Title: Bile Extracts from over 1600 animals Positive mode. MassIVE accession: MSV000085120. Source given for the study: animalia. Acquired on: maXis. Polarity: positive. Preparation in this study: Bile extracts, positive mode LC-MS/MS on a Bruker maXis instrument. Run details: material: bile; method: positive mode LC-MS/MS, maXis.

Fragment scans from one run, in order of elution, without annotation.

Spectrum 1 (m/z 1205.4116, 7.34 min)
878.5779 <46>
813.6041 <70>
812.6081 <142>
812.5439 <119>
811.5955 <570>
811.4228 <50>
810.5958 <999>
810.4785 <86>
810.4404 <70>
809.6027 <47>
809.5385 <43>
808.5695 <69>
808.5297 <82>
808.4874 <60>
790.5980 <61>
789.6015 <67>
788.6453 <103>
783.5473 <47>
782.5527 <68>
782.5016 <50>
752.4984 <53>
751.5165 <180>
184.0754 <245>

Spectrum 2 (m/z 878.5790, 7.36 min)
812.5974 <113>
811.6016 <378>
810.5939 <999>
810.5018 <123>
810.3922 <59>
809.5780 <57>
753.5514 <64>
753.5182 <46>
752.5253 <214>
752.4523 <74>
752.3890 <51>
751.5215 <416>
750.5095 <42>
724.4589 <44>
628.5491 <194>
628.4992 <118>
627.5250 <333>
626.5729 <49>
607.5671 <41>
606.5506 <109>
605.5558 <138>
432.9032 <48>
185.0681 <56>
184.0720 <849>
184.0351 <46>
164.9994 <44>
164.9795 <43>
146.9817 <733>

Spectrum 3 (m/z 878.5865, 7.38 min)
812.5880 <111>
811.6072 <331>
811.5012 <85>
810.5965 <999>
810.4753 <53>
809.5828 <57>
808.5677 <54>
753.5398 <47>
752.5209 <174>
751.5269 <357>
751.3970 <73>
629.5465 <54>
628.5366 <222>
628.4890 <70>
628.4553 <59>
627.5338 <442>
625.5004 <53>
606.5674 <95>
606.5296 <104>
605.5508 <185>
605.4999 <90>
504.3425 <63>
469.2438 <54>
312.1207 <52>
185.0655 <73>
184.0742 <650>
165.0000 <63>
146.9806 <778>

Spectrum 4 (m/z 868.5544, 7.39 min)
868.5468 <51>
812.6101 <65>
811.5952 <220>
811.5270 <58>
811.4729 <49>
810.6085 <338>
808.5379 <54>
752.5285 <111>
751.5221 <161>
751.4243 <45>
737.5059 <60>
628.5446 <59>
628.4056 <57>
627.5170 <235>
627.4599 <74>
625.5328 <67>
613.5264 <57>
605.5337 <115>
542.5054 <51>
265.0360 <55>
246.0792 <64>
222.0862 <54>
206.0498 <56>
185.0764 <45>
184.0713 <999>
164.9948 <58>
146.9835 <625>
140.9043 <48>

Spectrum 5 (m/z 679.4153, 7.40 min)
679.4129 <222>
402.3394 <29>
368.1710 <34>
341.3060 <44>
258.1228 <33>
200.9491 <43>
185.0853 <85>
184.0732 <999>
164.0602 <28>
104.1061 <45>

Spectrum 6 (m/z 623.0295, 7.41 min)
623.0313 <912>
559.0272 <85>
558.0133 <368>
541.0102 <167>
540.9778 <108>
540.0040 <999>
478.9820 <89>
477.9922 <452>
475.9912 <341>
457.9741 <97>
455.9863 <287>
415.9735 <130>
413.9713 <147>
395.9567 <79>
393.9706 <313>
353.9544 <95>
351.9650 <116>
349.9616 <85>
331.9554 <233>
329.9526 <59>
291.9400 <73>
290.9258 <76>
289.9499 <121>
287.9500 <73>
269.9313 <93>
267.9361 <74>
184.0744 <308>
125.9965 <75>

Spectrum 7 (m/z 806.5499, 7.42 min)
806.5448 <17>
752.5203 <40>
751.5267 <335>
750.5197 <35>
749.5132 <66>
628.5253 <63>
627.5284 <551>
626.5800 <27>
626.5179 <52>
625.5141 <112>
606.5518 <27>
605.5508 <322>
605.3745 <22>
604.5405 <18>
603.5262 <71>
504.3312 <18>
469.2647 <20>
467.2480 <61>
267.2608 <17>
265.2564 <30>
188.0076 <25>
185.0769 <62>
184.0733 <999>
164.9938 <54>
146.9813 <839>
135.1149 <16>
121.1036 <24>
109.1035 <20>

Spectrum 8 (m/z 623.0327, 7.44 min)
623.0312 <999>
559.0241 <102>
558.0188 <368>
541.0012 <168>
540.0092 <872>
493.9983 <48>
479.0047 <79>
477.9856 <367>
475.9923 <185>
457.9854 <127>
455.9881 <183>
415.9721 <186>
413.9669 <95>
395.9540 <49>
393.9663 <287>
371.9578 <59>
353.9554 <84>
351.9545 <48>
349.9644 <65>
331.9529 <126>
329.9619 <73>
311.9493 <49>
291.9102 <51>
289.9380 <68>
269.9333 <71>
245.9379 <67>
204.9732 <74>
184.0724 <202>

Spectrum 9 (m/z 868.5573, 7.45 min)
812.6217 <135>
812.5618 <76>
811.5904 <165>
810.5947 <585>
808.5954 <62>
783.5833 <59>
752.5226 <68>
751.5308 <265>
751.4493 <91>
748.4863 <57>
629.5510 <54>
628.5399 <168>
627.5363 <150>
606.5303 <61>
605.5500 <73>
605.4893 <70>
515.2497 <68>
374.1642 <61>
342.3144 <54>
255.0907 <56>
226.9465 <72>
222.0920 <89>
216.9281 <65>
186.0767 <71>
185.0820 <74>
184.0749 <999>
146.9820 <705>
97.1034 <56>

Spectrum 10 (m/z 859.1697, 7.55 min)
859.1660 <999>
856.1110 <5>
854.6006 <5>
802.5801 <5>
700.4486 <5>
638.1073 <5>
504.2543 <5>
495.9412 <5>
491.0570 <8>
490.0602 <5>
478.9485 <8>
477.9929 <5>
477.0022 <10>
475.0118 <9>
421.9677 <7>
419.0175 <5>
418.9742 <8>
359.0265 <6>
357.0691 <9>
299.0473 <8>
239.1001 <5>
185.0739 <20>
184.0726 <135>
167.0557 <12>
146.9851 <17>

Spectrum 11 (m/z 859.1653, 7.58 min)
859.1689 <849>
811.5941 <20>
797.4728 <21>
796.5948 <33>
767.1299 <18>
711.4257 <23>
677.4369 <20>
613.3015 <18>
494.0257 <18>
477.0195 <20>
473.2091 <20>
464.2229 <22>
437.1843 <24>
420.9799 <26>
418.0482 <18>
412.1982 <19>
381.2890 <24>
315.0965 <18>
244.9780 <21>
221.0775 <19>
185.0674 <40>
184.0726 <999>
184.0208 <28>
169.0579 <18>
167.0531 <18>
146.9861 <60>
140.0687 <20>
124.9976 <24>

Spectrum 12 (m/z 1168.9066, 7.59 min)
813.6179 <24>
812.6011 <123>
811.6022 <490>
811.4271 <23>
810.5983 <999>
810.3588 <14>
809.5987 <21>
809.5557 <17>
808.5858 <52>
782.5762 <16>
753.5352 <21>
752.5297 <72>
752.4192 <11>
751.5236 <224>
751.3870 <20>
628.5343 <41>
627.5329 <95>
605.5557 <22>
184.0740 <46>
146.9811 <68>

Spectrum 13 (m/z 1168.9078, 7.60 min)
813.5713 <13>
812.6047 <140>
811.6051 <413>
811.5027 <44>
810.5978 <999>
810.4311 <46>
810.3366 <16>
809.6052 <45>
808.5733 <38>
808.4600 <13>
782.5728 <20>
782.5282 <16>
761.5917 <16>
753.5296 <34>
752.5236 <110>
751.5220 <248>
751.4438 <57>
629.5474 <13>
628.5329 <50>
627.5334 <106>
606.5483 <13>
605.5732 <19>
605.5294 <21>
185.0747 <15>
184.0743 <153>
184.0441 <18>
164.9857 <12>
146.9818 <119>

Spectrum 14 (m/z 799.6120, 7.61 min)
797.5975 <38>
796.5829 <56>
790.6061 <16>
789.6238 <46>
788.6124 <71>
784.5556 <13>
783.5449 <12>
782.6025 <14>
782.5507 <21>
752.5311 <22>
751.5240 <47>
738.5200 <19>
737.5067 <37>
737.4161 <11>
724.4947 <11>
723.4830 <22>
628.5416 <15>
627.5163 <37>
614.5118 <14>
613.5112 <28>
606.5529 <12>
605.5421 <11>
506.3667 <11>
186.0801 <13>
185.0800 <60>
184.0727 <999>
146.9825 <123>

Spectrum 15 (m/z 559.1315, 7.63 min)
559.1294 <999>
380.0714 <6>
375.0764 <6>
372.0940 <7>
359.0525 <7>
358.0598 <5>
357.0694 <8>
356.0697 <7>
303.0157 <8>
302.0717 <6>
302.0464 <8>
301.0552 <14>
300.0561 <19>
299.0639 <9>
288.0089 <6>
287.0049 <7>
286.9800 <7>
285.0079 <8>
284.9785 <7>
283.0551 <5>
227.0407 <7>
227.0172 <7>
226.0484 <13>
225.0562 <21>
224.0666 <5>
223.0669 <8>
184.0687 <13>

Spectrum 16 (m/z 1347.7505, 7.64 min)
813.6040 <20>
812.6039 <124>
811.6008 <496>
811.4233 <17>
810.5961 <999>
809.5798 <29>
808.5839 <63>
752.5306 <48>
751.5237 <115>
751.4156 <12>
628.5342 <10>
627.5272 <35>
184.0730 <10>
146.9834 <17>

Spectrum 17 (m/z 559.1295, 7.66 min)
559.1298 <999>
358.0772 <7>
357.0640 <10>
356.0600 <6>
355.0695 <6>
301.0560 <15>
300.0603 <6>
299.0637 <12>
287.0037 <9>
285.0038 <6>
227.0415 <10>
227.0245 <8>
226.0418 <7>
225.0592 <14>
225.0429 <12>
224.0692 <6>
223.0615 <11>
184.0744 <7>

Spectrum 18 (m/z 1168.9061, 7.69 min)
813.6041 <26>
812.6036 <121>
811.5994 <503>
811.3848 <12>
810.5964 <999>
809.5883 <26>
808.5828 <47>
753.5378 <27>
752.5281 <100>
751.5265 <207>
628.5314 <29>
627.5334 <73>
605.5516 <15>
184.0716 <12>
146.9814 <69>

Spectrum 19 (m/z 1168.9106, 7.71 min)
813.6088 <20>
812.6074 <143>
811.6030 <498>
810.5977 <999>
809.5804 <32>
808.5858 <52>
753.5334 <31>
752.5337 <91>
751.5246 <228>
749.5135 <11>
628.5359 <36>
627.5308 <91>
605.5447 <23>
184.0739 <17>
146.9812 <73>

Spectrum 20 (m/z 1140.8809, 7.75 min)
812.5901 <29>
811.5934 <75>
810.5952 <188>
808.5981 <39>
785.5682 <69>
784.5845 <254>
784.4416 <31>
784.3691 <24>
783.5663 <486>
783.3970 <42>
782.5675 <999>
782.4153 <52>
781.5428 <49>
780.5541 <121>
751.5267 <57>
725.4865 <44>
724.5040 <108>
724.4162 <31>
723.4910 <265>
721.4866 <27>
600.5073 <66>
599.4988 <136>
599.4365 <47>
578.5250 <28>
577.5322 <43>
265.2416 <27>
184.0752 <181>
146.9844 <237>

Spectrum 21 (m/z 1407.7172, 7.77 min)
878.5900 <23>
813.5779 <23>
812.5969 <159>
811.6010 <486>
811.4454 <23>
811.4008 <28>
810.5994 <999>
810.3824 <43>
810.3260 <18>
809.6432 <12>
809.5863 <35>
808.5907 <69>
808.4842 <13>
796.5386 <15>
788.6323 <12>
788.5749 <19>
785.5635 <12>
782.5718 <13>
760.5876 <23>
752.5111 <49>
751.5222 <110>
751.3103 <19>
628.5329 <13>
627.5375 <29>
605.5441 <14>
185.0724 <12>
184.0735 <47>
146.9832 <28>

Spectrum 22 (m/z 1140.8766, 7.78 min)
837.4548 <48>
811.6423 <106>
811.5959 <113>
810.6108 <200>
810.5773 <195>
810.5165 <84>
785.5889 <72>
784.5673 <300>
783.5666 <418>
783.4568 <80>
782.5677 <999>
782.4006 <60>
781.5522 <104>
780.5643 <83>
752.4995 <68>
751.5154 <74>
725.5018 <75>
724.5007 <75>
724.4547 <74>
723.4953 <221>
723.4307 <115>
627.5336 <52>
600.5011 <70>
599.5109 <106>
599.4650 <72>
184.0718 <437>
146.9803 <172>
146.9571 <56>

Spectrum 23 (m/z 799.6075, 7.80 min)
797.5886 <34>
796.5858 <50>
789.6070 <53>
788.6139 <90>
788.5093 <14>
784.5720 <14>
783.5594 <17>
782.5779 <35>
752.5341 <22>
751.5249 <72>
739.5080 <13>
738.5013 <14>
737.5091 <18>
737.4836 <18>
723.4852 <13>
628.5418 <16>
627.5315 <44>
614.5189 <16>
613.4982 <15>
606.5443 <16>
605.5380 <15>
186.0789 <11>
185.0738 <47>
184.0732 <999>
184.0004 <12>
164.9934 <13>
146.9819 <103>
124.9977 <21>

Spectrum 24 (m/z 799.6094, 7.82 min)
797.5942 <31>
796.5845 <39>
790.6166 <15>
789.6179 <41>
788.6193 <83>
786.5987 <12>
784.5709 <16>
783.5624 <16>
782.5672 <26>
752.5283 <34>
751.5211 <42>
738.5108 <21>
737.5097 <28>
723.5023 <12>
628.5380 <27>
627.5327 <36>
614.5221 <13>
613.5037 <19>
606.5551 <11>
605.5428 <17>
599.5046 <11>
186.0835 <11>
185.0784 <69>
184.0735 <999>
146.9824 <110>
124.9980 <11>

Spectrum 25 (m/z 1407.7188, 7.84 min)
878.5839 <40>
870.5272 <17>
813.6211 <16>
813.5610 <16>
812.6005 <166>
812.4704 <18>
811.5986 <463>
811.4633 <54>
811.4116 <21>
811.2416 <17>
810.5951 <999>
809.5853 <56>
808.5903 <79>
808.4092 <16>
788.6215 <32>
783.5783 <38>
782.5577 <36>
753.5092 <20>
752.5274 <60>
752.4561 <21>
751.5256 <140>
751.4434 <15>
751.3980 <18>
749.4982 <18>
627.5392 <26>
184.0719 <37>
184.0471 <22>
146.9863 <19>

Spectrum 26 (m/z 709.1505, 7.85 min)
709.1436 <929>
707.1537 <81>
643.9973 <55>
575.3411 <62>
185.0783 <128>
184.0722 <999>
184.0253 <79>
181.1482 <56>
149.0829 <53>

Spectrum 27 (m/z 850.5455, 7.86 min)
784.5725 <38>
783.5652 <90>
782.5770 <285>
780.4847 <30>
725.5189 <40>
724.4738 <34>
723.4823 <119>
723.4365 <40>
670.6078 <30>
628.5259 <31>
600.5181 <29>
599.5316 <33>
599.4946 <58>
599.4015 <29>
578.5324 <37>
577.5284 <42>
504.3427 <29>
467.2517 <30>
265.2594 <38>
239.2298 <35>
238.0829 <30>
225.0435 <41>
185.0747 <39>
184.0742 <999>
184.0307 <58>
164.9855 <32>
155.0681 <35>
146.9802 <202>

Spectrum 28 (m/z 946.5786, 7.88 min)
813.6122 <48>
812.6458 <71>
812.5994 <147>
811.5964 <411>
811.4804 <71>
810.5953 <999>
810.4910 <146>
810.4336 <138>
809.6042 <104>
808.5862 <71>
753.5307 <76>
752.5250 <247>
752.4402 <55>
751.5272 <379>
751.4373 <63>
628.5463 <183>
628.4582 <50>
627.5377 <322>
606.5464 <96>
605.5566 <197>
605.4880 <47>
532.7966 <49>
324.9944 <53>
184.0716 <655>
146.9803 <593>
104.0987 <61>

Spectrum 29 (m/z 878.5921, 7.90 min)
812.6213 <114>
812.5888 <89>
811.6903 <43>
811.6011 <478>
811.4907 <73>
810.5945 <999>
810.4261 <44>
809.6254 <42>
809.5773 <46>
753.5417 <61>
752.5297 <286>
751.5219 <522>
750.5676 <35>
750.4914 <35>
629.5460 <86>
628.5309 <276>
628.4526 <45>
627.5298 <406>
626.5655 <41>
626.5300 <37>
606.5479 <123>
605.5535 <250>
605.4545 <34>
526.3283 <59>
185.0800 <51>
184.0731 <388>
164.9948 <53>
146.9811 <935>

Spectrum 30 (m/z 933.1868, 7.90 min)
933.1854 <999>
811.5311 <38>
810.6018 <120>
782.5567 <43>
752.5442 <44>
751.5338 <65>
751.4601 <35>
627.5405 <64>
601.4938 <35>
477.0167 <38>
443.2689 <36>
416.0016 <38>
325.9956 <46>
325.0019 <57>
299.0691 <36>
241.0805 <51>
184.0714 <455>
146.9811 <105>
104.1036 <66>
